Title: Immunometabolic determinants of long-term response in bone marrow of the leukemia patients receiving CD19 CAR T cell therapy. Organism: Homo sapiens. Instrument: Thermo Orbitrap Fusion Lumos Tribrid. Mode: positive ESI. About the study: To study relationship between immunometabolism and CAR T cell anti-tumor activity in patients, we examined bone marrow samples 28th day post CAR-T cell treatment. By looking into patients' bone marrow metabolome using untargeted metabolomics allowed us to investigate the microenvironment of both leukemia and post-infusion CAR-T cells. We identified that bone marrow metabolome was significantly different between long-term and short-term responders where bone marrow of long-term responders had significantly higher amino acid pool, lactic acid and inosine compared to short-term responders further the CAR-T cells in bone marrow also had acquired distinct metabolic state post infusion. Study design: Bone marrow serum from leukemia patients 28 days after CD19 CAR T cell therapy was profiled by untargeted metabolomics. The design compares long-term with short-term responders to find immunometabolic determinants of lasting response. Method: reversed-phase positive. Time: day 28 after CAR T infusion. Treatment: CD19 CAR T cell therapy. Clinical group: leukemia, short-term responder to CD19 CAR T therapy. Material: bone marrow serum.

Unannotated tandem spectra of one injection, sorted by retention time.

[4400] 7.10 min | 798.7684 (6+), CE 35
{"productMz": [129.1021,153.1021,201.1055,215.1388,229.1006,243.1339,298.1221,314.1712,316.1324,399.2600,427.2549,798.7679,873.0701,873.2706,873.4713,873.6715,873.8720,874.0725,910.2945,984.2850,984.5350,984.7855], "i": [8.4,8.1,7.8,13.4,7.3,33.6,8.2,33.5,10.8,10.6,18.1,17.0,34.2,64.7,89.5,100.0,54.7,29.2,6.7,10.9,17.4,10.9]}

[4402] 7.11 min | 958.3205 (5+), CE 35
{"productMz": [129.1019,153.1020,201.1053,215.1387,229.1004,243.1338,298.1219,314.1711,316.1324,399.2600,427.2551,958.3222,984.7864,1091.0883,1091.3386,1091.5897,1091.8400,1092.0903,1092.3411,1312.0452,1312.3781,1312.7133], "i": [11.8,12.1,16.3,22.6,15.8,64.5,17.0,61.7,26.8,17.9,23.2,55.0,13.5,28.3,83.9,77.1,100.0,76.2,29.8,15.4,14.3,18.4]}

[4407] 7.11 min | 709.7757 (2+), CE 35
{"productMz": [120.0806,177.0869,178.2898,235.1077,324.1552,621.7358,622.2348,656.7439,665.2523,665.7532,700.7684,701.2655,709.7700,762.2607,891.3052,948.3268,1067.3998,1068.4041,1095.3934,1096.3958,1214.4667,1242.4637], "i": [100.0,50.0,14.0,8.8,13.6,7.0,6.6,8.9,10.9,12.6,18.2,16.1,87.2,6.6,7.3,16.3,13.9,7.2,18.7,10.7,6.7,10.5]}

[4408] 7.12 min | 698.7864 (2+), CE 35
{"productMz": [120.0804,121.0837,159.0759,177.0866,178.0898,178.2879,235.1074,240.1341,324.1551,497.2003,498.2011,646.2557,655.7634,740.2830,741.2870,742.2888,802.0033,870.3318,927.3525,928.3394,1074.4100,1075.4158], "i": [100.0,28.0,9.0,58.4,12.4,51.5,9.6,8.1,8.6,5.3,5.3,6.0,5.2,10.2,9.1,9.3,6.2,6.5,7.8,6.4,5.4,6.8]}

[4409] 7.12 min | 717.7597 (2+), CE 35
{"productMz": [120.0803,149.6002,149.6099,149.6204,149.6301,177.0864,375.6213,434.1445,469.6630,470.1648,482.6508,542.1877,542.6879,615.7206,616.2231,629.7193,649.1890,673.7305,682.2401,682.7422,709.2481,717.7590], "i": [15.6,1.5,2.4,2.2,1.5,1.7,1.5,2.0,3.1,1.7,3.1,2.3,1.6,2.3,2.6,1.8,1.7,2.2,4.4,3.1,3.4,100.0]}

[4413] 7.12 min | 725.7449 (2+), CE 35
{"productMz": [120.0803,121.0836,165.1015,177.0865,178.2893,324.1548,339.0745,453.1163,637.7054,646.2184,665.1597,681.2228,688.7407,694.7407,703.2456,703.7476,716.7393,717.2369,725.7452,794.2010,980.2659,1127.3287], "i": [100.0,7.3,5.1,14.8,4.8,4.6,4.9,4.7,7.6,6.1,7.9,9.7,5.1,4.8,11.9,8.5,11.2,9.8,82.1,4.5,4.9,4.7]}

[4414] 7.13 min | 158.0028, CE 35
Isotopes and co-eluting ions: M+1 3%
{"productMz": [41.0385,43.0177,55.0541,56.9646,58.0650,60.9862,63.0019,70.0650,72.9370,74.9374,75.0258,75.9351,78.9967,93.9457,95.0854,97.0073,102.0129,106.9916,116.9614,120.0231,125.0022,130.0075], "i": [2.9,3.5,2.5,2.6,2.9,20.3,3.1,2.6,3.3,6.0,2.7,11.9,100.0,3.7,4.5,93.3,2.6,60.3,4.1,2.1,25.1,2.8]}

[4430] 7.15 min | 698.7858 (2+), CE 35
{"productMz": [120.0805,121.0839,159.0762,177.0869,207.1127,235.1079,240.1346,244.0929,268.1289,324.1556,337.1512,382.1735,497.2001,498.1861,611.2428,612.2305,645.7523,740.2881,741.2734,870.3174,927.3416,1074.4094], "i": [100.0,6.3,7.6,70.8,7.4,11.6,11.9,4.6,5.2,14.0,5.5,7.4,9.1,4.4,4.9,4.4,4.4,7.6,12.1,5.9,8.4,7.0]}

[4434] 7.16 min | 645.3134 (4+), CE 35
{"productMz": [110.0709,261.0898,427.1560,485.2347,561.2723,618.8066,619.3077,641.2980,648.3046,675.3478,675.8497,739.8696,740.3710,740.8724,805.3898,805.8907,806.3923,806.8927,856.3771,857.3785,969.4613,970.4641], "i": [12.5,13.2,15.3,20.3,17.6,24.5,14.4,12.8,13.4,40.3,26.0,100.0,84.5,37.3,93.5,89.0,57.3,12.5,38.0,16.0,27.2,13.0]}

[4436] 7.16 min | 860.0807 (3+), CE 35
{"productMz": [110.0711,225.0983,304.1044,322.1147,340.1251,409.1465,427.1573,795.3723,854.4135,854.7450,860.0814,969.4767,969.9796,1020.0021,1020.5018,1021.0062,1076.5443,1077.0454,1077.5460,1120.0575,1120.5603,1121.0625], "i": [16.9,5.3,3.9,4.9,6.3,3.6,4.7,3.6,4.5,3.4,100.0,4.6,5.2,10.4,9.5,5.0,8.5,8.9,4.6,13.6,18.0,7.4]}

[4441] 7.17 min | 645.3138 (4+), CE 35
{"productMz": [110.0708,178.2889,340.1247,409.1461,474.2403,485.2348,561.2739,618.8072,675.3484,675.8507,676.3525,739.8693,740.3704,740.8726,795.3712,805.3900,805.8915,806.3921,806.8925,856.3763,857.3743,969.4590], "i": [15.6,54.2,14.0,14.9,13.7,21.0,19.7,18.5,22.4,17.0,14.8,100.0,50.4,39.8,15.1,90.1,76.0,37.8,24.9,38.9,14.1,24.5]}

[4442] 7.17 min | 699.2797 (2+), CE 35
{"productMz": [120.0805,121.0838,159.0762,177.0870,178.0904,178.2896,207.1127,235.1081,240.1343,268.1293,324.1559,382.1735,497.2005,611.2452,723.2587,740.2866,741.2750,926.3510,927.3429,1073.4216,1074.4106,1075.4098], "i": [100.0,6.5,6.7,74.1,4.6,5.2,8.9,11.8,12.9,5.5,16.2,4.5,8.2,5.3,4.5,9.1,11.2,5.2,6.4,4.5,5.8,4.7]}

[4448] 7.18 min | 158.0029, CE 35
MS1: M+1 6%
{"productMz": [41.0385,43.0177,55.0541,56.9646,57.0697,60.9862,63.0019,70.0650,74.9373,75.0258,75.0551,75.9351,78.9967,80.9449,93.0365,93.9458,95.0853,97.0073,102.0127,106.9916,116.9616,125.0022], "i": [2.3,2.7,2.7,4.1,3.5,16.8,2.3,3.9,3.6,2.8,2.5,11.8,100.0,4.5,2.6,2.6,4.2,87.1,2.3,52.3,3.8,22.0]}

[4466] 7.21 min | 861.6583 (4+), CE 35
{"productMz": [120.0803,265.1539,422.1959,457.7147,662.2965,796.1226,855.7355,856.4037,884.7473,885.0798,960.7764,961.1108,961.4448,999.1394,1017.4781,1018.1465,1058.9940,1059.4950,1060.4923,1060.8265,1061.1613,1061.4939], "i": [100.0,36.8,10.6,12.8,13.3,10.5,10.5,13.5,10.2,11.0,9.9,11.9,15.8,9.4,9.9,11.8,10.8,10.5,50.0,40.3,64.4,28.7]}

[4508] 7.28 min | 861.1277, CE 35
{"productMz": [136.0753,373.2075,687.3654,732.0508,732.2166,732.3837,732.5529,735.3878,786.4343,846.6265,851.8816,852.4465,853.4448,855.2520,857.4858,857.5684,858.4448,858.7495,859.6264,861.1295], "i": [19.5,16.1,15.2,29.8,28.7,14.3,23.3,14.6,28.6,14.3,22.1,24.7,17.1,14.8,17.5,13.7,13.7,19.9,33.4,100.0]}

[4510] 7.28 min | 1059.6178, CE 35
{"productMz": [117.7079,117.7337,149.6040,149.6143,149.6242,373.2070,1044.3256,1048.0602,1050.7689,1053.3749,1055.7582,1055.9894,1056.2581,1056.3793,1056.5297,1056.6870,1056.8475,1057.3490,1057.8378,1057.9823,1058.0770,1059.6155], "i": [12.1,11.8,17.4,23.3,17.4,13.4,14.7,14.2,13.6,16.4,32.0,12.9,20.4,13.4,12.4,33.6,22.0,11.8,31.9,20.2,41.9,100.0]}

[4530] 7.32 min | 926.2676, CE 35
{"productMz": [120.0803,129.1018,136.0752,178.2879,373.2075,687.3665,755.0499,755.2174,786.4335,879.8478,880.0481,880.2490,905.6592,905.8555,906.0586,906.2614,909.5404,922.6686,923.4048], "i": [66.3,53.5,53.1,43.0,54.3,52.5,100.0,71.8,84.3,58.8,42.9,48.7,64.6,50.2,95.0,51.1,45.5,51.9,75.2]}

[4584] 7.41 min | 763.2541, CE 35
{"productMz": [110.0709,178.2889,185.1644,212.1025,752.9630,753.0789,753.1890,753.2991,753.4119,753.5241,753.7423,759.3452,759.9072,760.1603,761.0331,763.2564], "i": [15.6,32.6,18.8,18.5,27.3,18.0,59.5,67.0,71.6,26.9,18.3,16.0,33.7,19.7,15.9,100.0]}

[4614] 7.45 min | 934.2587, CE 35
{"productMz": [136.0753,178.2884,682.3625,738.9053,739.4082,802.0875,802.4221,802.7551,930.1368,931.4976], "i": [69.4,100.0,47.8,52.1,43.0,70.6,83.2,81.8,53.8,43.4]}

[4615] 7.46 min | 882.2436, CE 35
{"productMz": [136.0753,178.2837,626.8345,671.0329,682.3643,714.0538,738.9050,749.8405,802.0883,802.4213,802.7561,861.7916,861.9548,862.0380,862.1237,862.2081,862.3735,878.1861,878.5810,879.9103,880.4072], "i": [56.3,40.1,37.5,38.1,49.0,52.0,48.0,50.6,47.2,100.0,58.2,42.4,67.7,40.3,63.4,48.9,40.5,43.4,38.3,45.1,50.5]}

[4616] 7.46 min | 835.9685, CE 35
{"productMz": [136.0753,178.2841,237.1343,626.8360,671.0337,671.3683,671.7019,682.3638,682.8654,708.3803,713.7205,714.0542,714.3880,738.9070,739.4070,750.3428,759.0734,795.7292,802.0876,802.4221,802.7573], "i": [65.9,42.3,40.5,58.5,47.8,64.7,40.9,59.1,49.5,41.7,55.6,68.2,43.4,53.0,54.1,43.9,39.1,46.5,65.1,100.0,75.0]}

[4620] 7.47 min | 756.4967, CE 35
{"productMz": [136.0752,178.2873,512.7689,623.6744,624.0106,626.8339,647.3522,671.0331,671.3668,682.3627,713.7194,714.0529,714.3869,738.8969,739.1089,739.3970,749.8410,750.3412,752.5443,754.1979,754.7846], "i": [54.2,100.0,40.1,25.5,31.3,30.5,30.3,73.0,40.6,36.7,43.3,47.7,42.6,58.3,32.8,31.3,27.7,30.3,34.4,24.7,33.2]}

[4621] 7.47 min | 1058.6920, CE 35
{"productMz": [178.2915,919.8112,1033.9457,1034.2472,1034.3486,1034.4504,1034.6434,1044.3528,1052.6086,1054.3535,1054.6934,1054.8326,1055.8480,1056.0237,1056.2239,1056.4552], "i": [100.0,34.7,37.2,43.7,56.0,35.3,56.8,37.1,51.7,42.1,34.5,58.1,49.8,55.3,58.7,42.9]}

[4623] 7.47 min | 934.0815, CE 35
{"productMz": [136.0752,178.2894,738.9049,747.4114,786.9172,802.4213,927.4885,928.1909,929.4314,930.1334,930.8541,931.0256,931.2563,931.6727,932.0128], "i": [71.4,44.2,53.7,47.2,61.5,79.3,51.8,50.7,44.2,50.4,68.5,59.9,46.7,100.0,94.5]}

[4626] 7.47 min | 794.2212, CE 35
{"productMz": [136.0752,178.2900,671.0339,671.3677,671.7014,713.7195,714.0532,788.0679,794.2158], "i": [30.1,85.3,32.4,37.9,40.5,38.1,29.5,25.5,100.0]}

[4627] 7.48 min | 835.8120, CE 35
{"productMz": [136.0752,178.2856,627.0862,671.3671,682.3632,713.7188,714.0532,714.3893,738.9034,795.7288,795.8077,802.4228,802.7558,832.6487,833.5605,833.6653,834.0427,835.8154], "i": [30.1,100.0,28.3,27.8,36.3,36.6,27.1,25.9,33.4,25.0,35.5,34.0,46.8,30.9,24.6,26.6,25.2,65.7]}

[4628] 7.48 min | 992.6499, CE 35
{"productMz": [136.0753,178.2864,802.4224,940.9470,986.3928,988.5866,989.4545,989.5898,989.9509,990.2830,990.4614,991.1403], "i": [40.7,100.0,42.8,37.8,34.0,42.6,32.3,69.5,42.6,56.8,33.3,32.2]}

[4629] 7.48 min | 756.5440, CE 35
{"productMz": [136.0752,178.2815,178.2914,477.2505,512.7688,626.8335,671.0334,671.3671,671.7012,682.3628,708.0443,713.7177,714.0521,714.3887,738.7470,738.8983,745.7560,749.8363,752.7490,754.3994,754.9745,756.5442], "i": [33.8,16.2,55.9,20.6,21.4,23.9,35.4,36.0,20.3,27.5,19.3,22.0,20.7,17.0,19.8,42.4,23.1,25.0,22.2,17.6,22.0,100.0]}

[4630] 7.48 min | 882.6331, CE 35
{"productMz": [136.0752,178.2888,682.8651,713.7175,759.4083,802.0879,802.4230,802.7546,803.0881,877.8525,879.7040,880.0836,880.6629,882.6291], "i": [21.3,100.0,17.3,16.0,19.9,16.5,26.5,25.6,23.9,19.5,19.1,26.0,16.0,21.7]}

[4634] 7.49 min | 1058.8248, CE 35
{"productMz": [178.2834,178.2934,919.9751,1034.1449,1034.2460,1034.4481,1049.5416,1049.8612,1052.6134,1052.7501,1053.7407,1054.3572,1054.6208,1055.5072,1055.6146,1055.7538,1056.1525,1057.3081,1058.8265], "i": [19.2,18.4,10.4,15.1,11.1,18.4,8.9,12.5,11.3,9.8,12.3,12.5,23.8,15.6,11.5,8.9,21.6,11.0,100.0]}

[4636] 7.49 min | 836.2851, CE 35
{"productMz": [136.0752,178.2896,671.0326,671.3660,682.3625,708.0469,713.7190,714.0532,739.4068,750.3397,795.8070,802.4233,802.7542,832.9498,833.9176,833.9877,836.2825], "i": [26.4,100.0,30.5,24.6,26.2,19.7,24.4,22.4,36.2,17.4,26.1,28.4,26.3,19.8,20.8,18.5,66.5]}

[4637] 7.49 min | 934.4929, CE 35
{"productMz": [136.0752,149.5989,149.6087,149.6192,149.6291,802.4221,861.8721,927.7208,928.0731,929.1802,930.7938,931.4761,931.5899,931.8668,932.0327], "i": [67.2,64.1,100.0,93.2,55.7,48.4,67.7,50.9,61.4,48.3,52.6,51.6,79.3,52.6,51.3]}

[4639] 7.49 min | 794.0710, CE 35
{"productMz": [136.0753,178.2895,626.8336,671.0335,671.3675,682.3614,708.0444,713.7191,714.0538,714.3865,738.9011,739.4052,749.8397,791.0555,791.1650,791.9612,792.1122,794.0708], "i": [36.8,100.0,31.5,42.1,57.0,48.0,30.6,35.0,49.6,33.8,32.8,34.1,36.2,44.3,39.7,34.7,37.3,56.1]}

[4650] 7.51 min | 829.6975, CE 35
{"productMz": [120.0803,129.1019,178.2895,187.1073,213.0865,816.5657,816.6915,816.8160,816.9406,817.0659,817.1909,817.3154,824.1942,824.4434,827.1955,827.3204,827.4456,827.5696,827.6960,827.8202,827.9454,829.6960], "i": [2.0,5.4,1.7,2.0,2.1,2.1,1.5,2.8,5.6,7.1,5.3,3.9,1.7,1.6,2.3,3.4,4.5,4.8,3.8,3.5,2.1,100.0]}

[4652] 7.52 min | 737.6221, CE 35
{"productMz": [120.0807,129.1022,187.1080,213.0873,726.0682,726.1781,726.2897,726.4010,726.5113,726.6243,726.7349,726.8463,726.9584,732.7382,735.4059,735.5169,735.6285,735.7396,735.8509,735.9615,736.0735,737.6299], "i": [2.9,4.8,2.8,1.8,1.3,2.6,4.4,6.2,4.8,5.0,3.0,1.7,1.4,1.5,2.1,2.6,5.0,5.1,4.6,4.0,4.0,100.0]}

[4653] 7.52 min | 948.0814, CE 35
{"productMz": [120.0805,129.1019,171.1124,213.0865,314.1344,932.9310,933.0756,933.2184,933.3606,933.5023,933.6473,933.7886,933.9310,941.6484,941.9324,945.3667,945.5074,945.6520,945.7935,945.9371,946.0785,948.0809], "i": [2.1,8.3,2.0,3.6,2.9,2.1,2.0,2.9,3.3,5.6,4.2,6.5,4.5,2.4,2.6,3.9,4.4,7.1,5.5,3.4,3.0,100.0]}

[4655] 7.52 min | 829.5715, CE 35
{"productMz": [120.0804,129.1018,178.2891,187.1074,213.0865,816.4418,816.6891,816.8156,816.9409,817.0665,817.1900,817.3146,824.0683,824.1927,824.3160,827.1942,827.3186,827.4453,827.5705,827.6956,827.8196,829.5718], "i": [2.3,5.6,1.8,2.7,2.0,2.2,2.3,4.8,6.3,5.6,5.8,3.5,1.9,2.0,1.6,3.0,3.8,5.0,8.0,5.1,2.5,100.0]}

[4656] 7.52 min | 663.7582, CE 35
{"productMz": [120.0800,129.1014,178.2865,187.1066,213.0856,653.6481,653.7501,653.8514,653.9506,654.0504,654.1517,657.8510,658.0493,658.2518,659.4531,659.5508,659.6526,659.7520,662.0524,662.1543,662.2540,663.7557], "i": [5.9,7.1,3.8,4.4,2.7,4.2,9.0,6.8,14.3,8.7,6.8,3.4,3.5,4.3,3.8,4.8,5.8,2.8,7.5,11.3,7.8,100.0]}

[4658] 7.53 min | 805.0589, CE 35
{"productMz": [120.0805,129.1020,149.6008,149.6089,149.6174,149.6257,187.1077,215.1027,777.9239,778.0494,778.1755,778.3001,790.5568,797.8060,799.1892,800.5616,802.4349,802.6810,802.8110,802.9391,803.0572,805.0621], "i": [3.0,5.6,1.5,2.2,2.2,1.5,15.4,2.8,1.7,2.3,1.5,1.4,1.5,1.8,1.2,1.4,1.6,2.6,3.3,1.9,1.5,100.0]}

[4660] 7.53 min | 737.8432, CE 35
{"productMz": [120.0803,129.1017,178.2837,187.1072,213.0862,726.1712,726.2791,726.3920,726.5017,726.6154,726.7247,726.8376,732.7254,732.9509,735.5066,735.6176,735.7296,735.8405,735.9531,736.0643,736.1709,737.8410], "i": [2.9,4.8,2.5,2.3,2.3,2.7,3.5,6.3,4.7,7.9,3.6,2.1,2.5,2.2,6.1,7.5,6.6,7.5,2.9,3.8,2.2,100.0]}

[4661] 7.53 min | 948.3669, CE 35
{"productMz": [120.0803,129.1017,178.2841,178.2943,213.0863,314.1344,933.0710,933.3607,933.5020,933.6444,933.7854,933.9327,934.0743,942.0737,945.3599,945.5059,945.6487,945.7925,946.0826,946.2219,946.3605,948.3642], "i": [3.3,10.7,5.7,2.9,4.0,3.3,2.9,3.3,5.1,6.8,6.3,5.0,5.3,2.6,3.5,5.0,4.3,6.9,3.1,6.8,4.6,100.0]}

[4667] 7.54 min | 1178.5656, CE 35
{"productMz": [126.0547,138.0547,144.0653,186.0760,204.0864,217.0817,274.0919,292.1027,1097.5924,1098.5950,1121.6688,1121.7938,1121.9193,1122.0444,1122.1708,1142.0483,1142.1743,1142.3002,1142.4275,1178.5635], "i": [24.9,19.0,17.1,29.5,42.5,19.9,100.0,39.3,28.8,15.2,20.8,34.6,31.2,36.8,25.9,23.9,24.2,22.6,18.5,37.8]}

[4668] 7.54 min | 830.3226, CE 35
{"productMz": [129.1018,178.2864,187.1073,213.0863,816.6894,816.8162,816.9389,817.0642,817.1894,817.3132,817.4409,817.5653,824.1940,824.3133,825.9428,827.3204,827.4448,827.5705,827.6920,827.8199,828.0760,830.3209], "i": [23.1,26.8,11.9,8.4,8.9,10.8,13.5,23.5,34.0,21.0,17.1,12.3,19.9,10.0,9.5,9.2,10.0,13.8,28.7,23.4,9.4,100.0]}

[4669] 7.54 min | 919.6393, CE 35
{"productMz": [120.0803,129.1018,178.2855,187.1073,215.1021,769.8499,889.0471,889.1949,889.3372,889.4813,904.7716,910.4712,915.2013,915.6357,916.4487,917.0415,917.2105,917.3436,917.4923,917.6410,917.9654,919.6359], "i": [4.2,11.9,14.2,19.7,4.3,3.4,3.5,4.8,3.8,3.6,5.1,3.0,3.5,3.8,5.2,5.0,8.9,4.1,4.0,3.6,3.4,100.0]}

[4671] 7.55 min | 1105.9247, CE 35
{"productMz": [122.8611,122.8980,122.9167,129.1019,138.0545,178.2827,178.2928,204.0859,213.0866,314.1341,779.2387,1069.0692,1088.9017,1089.0862,1089.2513,1098.7501,1102.7539,1102.9244,1103.0880,1103.2559,1103.4202,1105.9238], "i": [2.5,2.4,2.4,6.2,3.1,7.5,10.6,2.6,2.3,2.9,3.0,2.5,2.5,3.1,2.4,3.1,5.9,5.6,3.6,5.1,3.5,100.0]}

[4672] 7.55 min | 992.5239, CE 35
{"productMz": [136.0753,149.5999,149.6098,149.6202,149.6300,940.2240,940.3148,940.4974,940.8695,976.8621,976.9859,987.4444,987.9961,988.7732,989.7493,989.8633,990.3357], "i": [50.1,63.4,100.0,89.6,57.0,56.0,52.1,71.2,48.1,59.9,54.8,57.9,71.4,72.7,51.3,56.8,62.7]}

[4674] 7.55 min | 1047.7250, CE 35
{"productMz": [126.0546,138.0545,144.0651,161.0917,178.2839,186.0757,189.0865,204.0862,217.0815,274.0916,292.1026,997.1500,997.2618,997.3730,997.4868,997.5991], "i": [19.3,17.1,16.3,15.5,14.8,34.1,13.6,44.9,20.7,100.0,34.1,16.3,24.0,21.4,18.6,12.1]}

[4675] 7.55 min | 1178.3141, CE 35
{"productMz": [126.0546,138.0546,144.0651,178.2895,186.0758,204.0862,274.0916,292.1025,1097.5931,1121.6681,1121.7949,1121.9207,1122.0449,1122.1720,1141.9242,1142.0504,1142.1761,1142.3015,1178.3099], "i": [22.7,18.9,15.6,21.6,28.9,38.2,100.0,37.6,28.6,25.5,30.9,28.2,31.2,24.7,21.6,33.5,18.7,27.1,33.6]}

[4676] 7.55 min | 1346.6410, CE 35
{"productMz": [126.0547,138.0547,144.0653,186.0760,204.0864,217.0819,274.0919,292.1028,1097.5928,1098.5967,1281.7629,1281.9072,1282.0513,1282.1941,1282.3385,1304.9109,1305.0558,1305.2021,1305.3433,1305.4873,1305.6332,1346.6406], "i": [17.0,16.5,13.3,22.4,25.6,10.8,58.8,22.0,30.1,13.5,14.6,36.4,15.4,17.6,22.8,30.3,29.0,37.9,30.8,29.0,13.4,100.0]}

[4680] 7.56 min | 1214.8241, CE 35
{"productMz": [126.0548,167.0337,186.0760,197.0443,204.0865,217.0818,274.0920,292.1029,1097.5933,1098.5950,1158.3066,1178.3124,1178.4373,1178.5645,1178.6881,1178.8140,1178.9409,1214.8225], "i": [18.3,13.4,15.5,11.5,24.3,12.9,100.0,33.6,21.5,13.2,12.3,18.3,29.3,33.8,28.5,20.9,16.1,32.2]}

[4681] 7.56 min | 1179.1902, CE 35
{"productMz": [126.0545,138.0545,144.0651,178.2926,186.0757,204.0861,217.0815,274.0917,275.0953,292.1027,1097.5948,1098.5959,1121.7931,1121.9216,1122.0498,1122.1747,1122.3003,1122.5496,1142.1764,1142.3044,1142.5538,1179.1956], "i": [25.6,19.0,13.9,23.4,29.7,48.3,18.0,100.0,15.4,32.4,24.1,20.7,26.7,32.4,23.4,16.1,13.7,13.7,31.1,25.9,15.7,21.0]}

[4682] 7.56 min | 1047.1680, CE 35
{"productMz": [126.0545,138.0545,144.0652,161.0916,186.0758,189.0867,204.0861,217.0816,274.0917,275.0955,292.1028,997.2631,997.4907,1015.3806,1015.4943], "i": [21.2,17.0,13.6,19.1,28.7,13.2,48.7,21.7,100.0,13.2,36.5,14.3,13.1,22.7,15.3]}

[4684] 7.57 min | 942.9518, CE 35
{"productMz": [126.0546,138.0545,144.0650,149.6061,149.6164,149.6263,161.0917,186.0758,189.0865,204.0863,217.0817,274.0919,292.1026,366.1398,897.6396,940.3195,942.9534], "i": [19.7,12.4,10.4,18.3,22.1,14.4,22.2,26.2,10.2,52.0,20.0,100.0,29.2,10.9,10.4,13.5,11.5]}

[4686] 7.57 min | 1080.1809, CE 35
{"productMz": [126.0546,167.0335,178.2907,186.0757,204.0862,217.0816,274.0918,275.0952,292.1028,1047.6179,1080.1836], "i": [14.1,11.0,20.8,14.8,23.2,11.8,100.0,12.8,35.2,11.3,9.1]}

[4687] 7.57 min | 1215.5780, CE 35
{"productMz": [126.0545,167.0335,178.2902,186.0758,204.0862,274.0917,275.0951,292.1026,1097.5951,1098.5970,1158.4329,1158.5609,1178.4385,1178.5642,1178.6886,1178.8158,1178.9415,1179.0690,1215.5820], "i": [15.2,12.3,21.3,14.7,28.0,100.0,12.9,32.7,19.6,13.9,17.8,12.5,19.1,30.9,33.7,35.3,21.5,16.1,13.9]}

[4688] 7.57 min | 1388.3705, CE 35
{"productMz": [121.0283,126.0549,138.0549,144.0655,167.0338,186.0762,204.0866,217.0820,274.0922,292.1031,1097.5944,1098.5964,1305.2019,1323.6321,1346.3522,1346.4966,1346.6418,1346.7876,1346.9310,1347.0750,1347.2198,1388.3707], "i": [13.1,23.3,16.3,14.0,13.5,23.6,31.0,14.8,91.8,29.1,36.8,21.1,13.4,13.4,21.6,42.8,58.8,65.9,57.2,41.5,35.6,100.0]}

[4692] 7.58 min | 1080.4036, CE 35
{"productMz": [126.0545,161.0917,167.0333,178.2882,186.0758,189.0867,197.0440,204.0862,217.0814,274.0917,275.0952,292.1028,1047.8364,1047.9513,1080.4060], "i": [15.3,10.8,10.5,29.3,15.6,9.6,9.6,23.6,14.0,100.0,13.6,32.2,14.2,11.4,19.0]}

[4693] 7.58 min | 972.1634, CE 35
{"productMz": [126.0546,138.0545,161.0918,167.0334,178.2871,186.0757,204.0862,217.0815,274.0918,275.0951,292.1029,948.7053], "i": [13.3,9.6,12.9,9.0,38.9,10.8,22.9,10.8,100.0,13.0,34.6,7.9]}

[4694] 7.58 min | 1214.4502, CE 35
{"productMz": [126.0545,167.0335,178.2916,186.0758,204.0862,274.0918,292.1030,1097.5945,1098.6005,1121.7987,1141.9270,1142.0524,1158.3083,1158.4375,1178.1869,1178.3149,1178.4386,1178.5674,1178.6963,1214.4430], "i": [16.2,10.7,26.6,18.1,22.2,100.0,35.4,17.2,10.5,10.8,10.5,11.8,17.8,11.2,15.3,21.6,26.4,50.4,15.6,10.9]}

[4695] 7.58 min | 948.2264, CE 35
{"productMz": [120.0803,129.1018,178.2907,187.1078,204.0861,213.0863,933.2129,933.3567,933.5047,933.6430,933.7873,933.9326,939.3746,942.2186,945.2252,945.3641,945.5054,945.7942,946.2174,946.5110,946.6451,948.2214], "i": [3.8,9.9,15.2,2.9,2.8,5.1,3.2,8.9,3.8,6.2,4.3,7.2,2.8,4.0,4.1,2.7,9.1,4.8,4.0,3.0,2.8,100.0]}
